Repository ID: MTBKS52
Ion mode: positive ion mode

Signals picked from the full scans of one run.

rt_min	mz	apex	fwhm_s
16.57	541.538	2.3e1	9
16.57	184.989	1.7e1	7
16.57	408.357	1.6e1	4
16.57	140.998	1.4e1	5
16.58	565.540	4.1e1	5
16.58	623.612	4.1e1	12
16.58	593.578	4.1e1	4
16.58	577.526	3.3e1	4
16.58	691.620	3.0e1	4
16.58	401.286	2.9e1	3
16.58	112.088	2.4e1	9
16.59	610.610	4.9e1	2
16.59	556.443	1.9e1	7
16.59	533.365	1.7e1	4
16.60	676.661	5.0e1	4
16.60	604.564	5.0e1	3
16.60	662.645	4.8e1	6
16.60	599.506	2.7e1	5
16.60	528.533	1.5e1	5
16.61	631.593	4.1e1	4
16.61	678.680	3.5e1	9
16.61	659.612	3.4e1	8
16.61	407.321	2.0e1	5
16.62	536.506	4.1e1	8
16.62	688.651	3.9e1	5
16.62	537.505	3.6e1	7
16.62	522.492	3.5e1	11
16.62	561.494	3.5e1	5
16.62	595.588	3.5e1	3
16.62	642.568	3.5e1	7
16.62	313.239	3.2e1	7
16.62	696.635	3.0e1	4
16.62	546.483	2.5e1	5
16.62	555.567	1.9e1	4
16.62	726.667	1.5e1	5
16.62	496.398	1.3e1	6
16.63	591.556	4.5e1	13
16.63	357.261	4.1e1	18
16.63	670.601	3.3e1	4
16.63	452.395	2.4e1	5
16.63	763.501	2.1e1	4
16.63	338.339	5.2e1	7
16.63	610.624	4.9e1	3
16.63	673.624	3.9e1	9
16.63	587.516	3.2e1	5
16.63	535.471	2.8e1	7
16.64	609.598	4.8e1	7
16.64	510.499	2.8e1	7
16.64	697.625	2.2e1	4
16.64	170.095	1.4e1	3
16.65	644.599	4.4e1	5
16.65	529.418	2.8e1	8
16.65	760.675	1.2e1	3
16.65	124.085	1.0e1	6
16.66	524.502	4.7e1	10
16.66	686.633	4.1e1	5
16.66	629.565	3.8e1	10
16.66	672.640	3.8e1	5
16.66	575.521	3.7e1	25
16.66	661.636	3.3e1	5
16.66	482.462	2.3e1	4
16.66	487.364	2.0e1	2
16.66	591.399	9.3e0	6
16.67	485.371	3.4e1	4
16.67	656.614	3.1e1	4
16.67	534.488	3.1e1	4
16.67	708.503	2.9e1	5
16.67	492.455	1.3e1	5
16.68	602.540	4.3e1	4
16.68	633.593	4.3e1	7
16.68	631.577	4.0e1	13
16.68	600.527	3.8e1	6
16.68	561.503	2.2e1	4
16.68	139.988	1.2e1	3
16.68	598.643	1.2e1	4
16.68	406.328	3.8e1	4
16.68	714.659	2.1e1	5
16.68	724.707	1.6e1	2
16.69	566.556	5.4e1	4
16.69	638.629	5.0e1	5
16.69	603.547	4.4e1	11
16.69	508.473	3.2e1	7
16.69	625.638	3.2e1	5
16.69	694.684	2.8e1	3
16.69	443.329	2.7e1	3
16.69	265.968	1.4e1	5
16.70	595.589	4.4e1	4
16.70	588.542	3.7e1	6
16.70	696.682	2.5e1	2
16.70	495.456	1.9e1	5
16.70	511.495	1.9e1	5
16.71	636.636	5.4e1	3
16.71	547.490	2.8e1	16
16.71	682.599	2.3e1	6
16.71	740.670	1.6e1	6
16.72	783.569	4.7e1	3
16.72	642.589	3.0e1	7
16.72	665.667	2.9e1	8
16.72	355.279	1.7e1	3
16.73	690.675	3.8e1	8
16.73	473.333	2.0e1	4
16.73	521.475	1.8e1	7
16.73	102.075	1.4e1	9
16.74	540.535	4.1e1	5
16.74	512.511	3.4e1	3
16.74	558.489	2.5e1	7
16.74	691.519	1.5e1	3
16.74	738.671	1.8e1	5
16.74	518.456	1.8e1	6
16.74	516.430	1.3e1	5
16.75	644.589	5.0e1	8
16.75	609.611	4.6e1	2
16.75	536.516	3.7e1	8
16.75	533.475	2.6e1	6
16.75	680.698	2.5e1	6
16.75	669.598	2.4e1	4
16.75	544.461	1.9e1	6
16.75	756.717	1.3e1	3
16.75	761.567	1.0e1	6
16.76	660.623	5.6e1	9
16.76	602.548	4.8e1	4
16.76	615.535	3.2e1	3
16.76	569.573	2.8e1	8
16.76	612.173	2.3e1	5
16.76	612.516	2.3e1	3
16.76	250.172	1.1e1	4
16.77	576.546	5.0e1	12
16.77	579.557	4.5e1	10
16.77	565.540	3.8e1	8
16.77	103.958	2.7e1	12
16.78	664.664	5.2e1	9
16.78	593.572	5.0e1	4
16.78	548.513	4.5e1	5
16.78	508.469	3.3e1	4
16.78	567.552	3.3e1	5
16.78	671.609	3.2e1	9
16.78	261.142	1.9e1	4
16.78	492.465	1.1e1	4
16.79	566.552	5.2e1	3
16.79	539.516	3.4e1	5
16.79	710.663	2.7e1	7
16.79	380.332	2.2e1	12
16.79	129.992	1.8e1	7
16.79	562.528	4.5e1	5
16.79	674.644	4.4e1	16
16.79	698.638	2.7e1	4
16.79	545.475	2.7e1	12
16.80	338.342	4.5e1	9
16.80	577.534	4.4e1	7
16.80	563.519	3.8e1	15
16.80	560.502	3.5e1	5
16.80	545.455	2.5e1	4
16.80	927.263	1.2e1	4
16.81	633.602	4.8e1	8
16.81	605.572	4.7e1	20
16.81	600.541	3.5e1	5
16.81	510.492	3.4e1	9
16.81	573.512	3.0e1	4
16.81	651.649	2.8e1	5
16.81	484.377	1.6e1	5
16.82	662.646	5.4e1	11
16.82	523.489	2.9e1	3
16.82	639.550	2.4e1	7
16.82	611.628	2.1e1	4
16.82	506.475	2.0e1	6
16.83	536.507	4.7e1	10
16.83	526.524	3.8e1	5
16.83	669.604	3.2e1	5
16.83	533.459	2.5e1	5
16.83	341.263	2.2e1	6
16.83	459.328	1.9e1	6
16.83	124.086	1.2e1	4
16.84	581.575	4.6e1	14
16.84	603.549	3.7e1	7
16.84	549.507	3.7e1	25
16.84	574.510	3.7e1	5
16.84	640.568	3.0e1	5
16.84	613.548	2.8e1	5
16.84	519.451	2.4e1	5
16.84	570.584	2.1e1	7
16.84	726.661	2.0e1	3
16.84	111.018	1.8e1	11
16.85	658.616	5.3e1	3
16.85	182.187	4.9e1	5
16.85	629.566	4.1e1	3
16.85	615.546	3.4e1	7
16.85	551.519	3.3e1	7
16.85	546.490	2.6e1	4
16.85	635.610	5.1e1	6
16.85	621.599	4.9e1	10
16.85	524.509	4.7e1	4
16.85	579.550	4.6e1	8
16.85	601.539	3.4e1	8
16.85	539.535	2.9e1	5
16.85	625.516	1.9e1	5
16.86	628.559	3.8e1	5
16.86	522.488	3.2e1	10
16.86	129.987	1.9e1	2
16.87	406.330	3.6e1	12
16.87	663.654	3.4e1	4
16.87	639.655	2.6e1	5
16.87	736.661	1.8e1	3
16.88	647.607	4.3e1	8
16.88	555.557	2.5e1	3
16.88	716.686	2.4e1	5
16.88	526.413	2.0e1	5
16.88	327.247	1.4e1	5
16.88	136.018	1.2e1	11
16.89	662.635	5.5e1	10
16.89	644.589	4.6e1	4
16.89	338.337	4.3e1	4
16.89	414.268	3.5e1	4
16.89	357.259	3.4e1	6
16.89	520.481	2.7e1	3
16.89	619.433	2.2e1	3
16.89	740.667	2.2e1	7
16.89	499.395	1.6e1	8
16.89	410.338	1.2e1	4
16.90	700.627	3.2e1	5
16.90	733.649	2.3e1	5
16.90	697.631	2.3e1	5
16.90	484.376	1.7e1	4
16.90	366.316	1.6e1	4
16.90	124.089	1.3e1	6
16.90	304.967	1.1e1	5
16.90	636.618	5.4e1	6
16.90	568.561	5.3e1	8
16.90	631.591	4.1e1	7
16.90	680.666	3.9e1	4
16.90	565.527	3.8e1	6
16.90	656.605	3.7e1	5
16.90	715.584	2.4e1	6
16.90	751.497	2.1e1	3
16.91	616.560	5.3e1	4
16.91	644.601	4.8e1	5
16.91	524.500	4.5e1	3
16.91	562.520	4.2e1	12
16.91	642.562	3.4e1	4
16.91	598.625	2.5e1	4
16.91	399.305	2.5e1	7
16.91	514.520	1.4e1	3
16.91	158.966	9.1e0	5
16.92	682.621	4.4e1	4
16.92	591.561	3.9e1	4
16.92	629.560	3.4e1	4
16.92	508.474	3.1e1	5
16.92	718.691	2.6e1	4
16.92	385.296	2.6e1	4
16.92	667.590	2.1e1	3
16.92	542.441	1.8e1	4
16.92	170.091	9.1e0	4
16.93	724.662	2.7e1	3
16.93	571.470	2.5e1	5
16.93	273.161	2.1e1	15
16.94	676.650	5.1e1	5
16.94	672.625	4.2e1	5
16.94	401.281	3.4e1	6
16.94	537.169	3.3e1	7
16.94	112.084	1.5e1	8
16.95	595.587	5.0e1	8
16.95	573.485	3.2e1	7
16.95	663.640	3.0e1	5
16.95	495.440	2.0e1	4
16.95	686.460	1.4e1	5
16.95	327.237	1.4e1	5
16.96	587.514	3.4e1	4
16.96	520.473	3.2e1	7
16.96	665.654	3.1e1	5
16.96	538.159	2.9e1	5
16.96	523.491	2.3e1	6
16.96	760.745	1.8e1	4
16.96	503.410	1.5e1	3
16.96	630.586	4.6e1	6
16.96	574.517	4.0e1	4
16.96	443.323	2.4e1	3
16.96	705.703	2.4e1	5
16.97	538.521	5.2e1	7
16.97	710.653	3.6e1	5
16.97	698.624	3.4e1	6
16.97	410.342	1.3e1	5
16.98	748.759	1.7e1	6
16.99	652.656	5.0e1	3
16.99	584.584	2.6e1	4
16.99	558.476	2.2e1	3
17.00	609.598	5.4e1	6
17.00	658.611	5.3e1	6
17.01	576.526	5.5e1	3
17.01	581.565	4.5e1	2
17.01	529.421	1.9e1	3
17.01	129.988	1.5e1	7
17.01	706.679	5.1e1	5
17.01	680.665	4.9e1	3
17.01	603.550	4.4e1	7
17.01	617.581	4.3e1	4
17.01	570.586	3.4e1	3
17.01	546.485	3.3e1	6
17.01	555.559	2.6e1	6
17.01	498.503	2.2e1	5
17.01	492.430	1.7e1	3
17.01	486.501	1.6e1	3
17.02	540.540	3.5e1	4
17.02	561.501	3.4e1	5
17.02	519.441	2.3e1	4
17.02	691.508	2.1e1	6
17.02	605.408	1.9e1	5
17.03	601.529	5.2e1	12
17.03	633.602	5.1e1	5
17.03	611.628	3.5e1	3
17.03	671.614	3.0e1	4
17.04	698.635	3.5e1	4
17.05	360.325	5.5e1	3
17.05	550.520	5.2e1	4
17.05	657.596	4.2e1	6
17.05	619.430	2.6e1	5
17.05	494.463	2.3e1	5
17.06	392.299	2.5e1	4
17.06	893.474	2.0e1	3
17.07	708.514	3.8e1	4
17.07	407.337	2.9e1	6
17.07	542.570	2.3e1	4
17.07	975.548	2.0e1	4
17.07	534.489	4.7e1	4
17.07	659.620	4.6e1	6
17.07	583.576	3.9e1	6
17.07	750.521	3.9e1	5
17.07	613.500	3.5e1	6
17.07	261.132	1.5e1	5
17.08	672.624	5.1e1	11
17.08	574.519	4.4e1	6
17.08	669.609	2.9e1	5
17.08	707.716	2.4e1	9
17.08	693.687	2.3e1	5
17.08	664.449	2.3e1	4
17.09	577.532	5.0e1	4
17.09	661.624	4.8e1	10
17.09	553.536	4.3e1	10
17.09	102.128	3.1e1	27
17.09	695.665	3.1e1	7
17.09	545.455	2.7e1	7
17.09	558.498	2.6e1	4
17.10	649.626	5.5e1	3
17.10	643.578	5.1e1	15
17.10	589.527	4.8e1	3
17.10	700.645	4.5e1	3
17.10	546.479	3.9e1	3
17.10	712.648	3.2e1	6
17.10	424.372	2.0e1	6
17.10	723.641	1.9e1	5
17.10	476.406	1.2e1	9
17.11	623.624	4.8e1	5
17.11	597.592	4.4e1	5
17.11	522.495	3.4e1	5
17.11	556.564	3.0e1	4
17.11	541.544	2.7e1	4
17.11	893.487	1.9e1	4
17.11	366.319	1.6e1	3
17.11	934.508	1.6e1	4
17.12	655.608	4.4e1	3
17.12	575.519	4.4e1	2
17.12	182.190	5.5e1	12
17.12	603.540	5.3e1	3
17.12	686.641	5.0e1	5
17.12	567.549	4.9e1	4
17.12	484.383	2.3e1	5
17.13	706.685	4.9e1	4
17.13	686.630	4.3e1	5
17.13	512.510	4.0e1	7
17.13	641.553	3.8e1	4
17.13	525.517	3.6e1	7
17.13	429.318	3.5e1	4
17.13	747.558	3.0e1	4
17.13	765.508	2.2e1	10
17.13	504.442	2.1e1	4
17.13	521.485	2.1e1	6
17.14	643.588	4.7e1	8
17.14	742.666	3.2e1	6
17.14	129.990	2.5e1	8
17.14	529.439	2.4e1	4
17.15	716.665	4.6e1	5
17.15	697.622	3.8e1	5
17.15	406.327	3.5e1	9
17.15	385.285	3.2e1	10
17.15	768.695	1.8e1	4
17.15	717.570	1.7e1	4
17.16	549.499	4.7e1	8
17.16	539.522	4.4e1	16
17.16	534.490	4.2e1	4
17.16	510.489	3.5e1	5
17.16	726.672	3.4e1	3
17.16	422.373	2.0e1	5
17.16	408.355	2.0e1	4
17.16	304.978	1.4e1	5
17.17	573.492	4.8e1	12
17.17	535.484	4.4e1	9
17.17	730.690	3.7e1	7
17.17	523.486	3.6e1	9
17.17	585.491	3.5e1	8
17.17	557.457	3.0e1	5
17.17	217.106	2.9e1	9
17.17	518.464	2.2e1	7
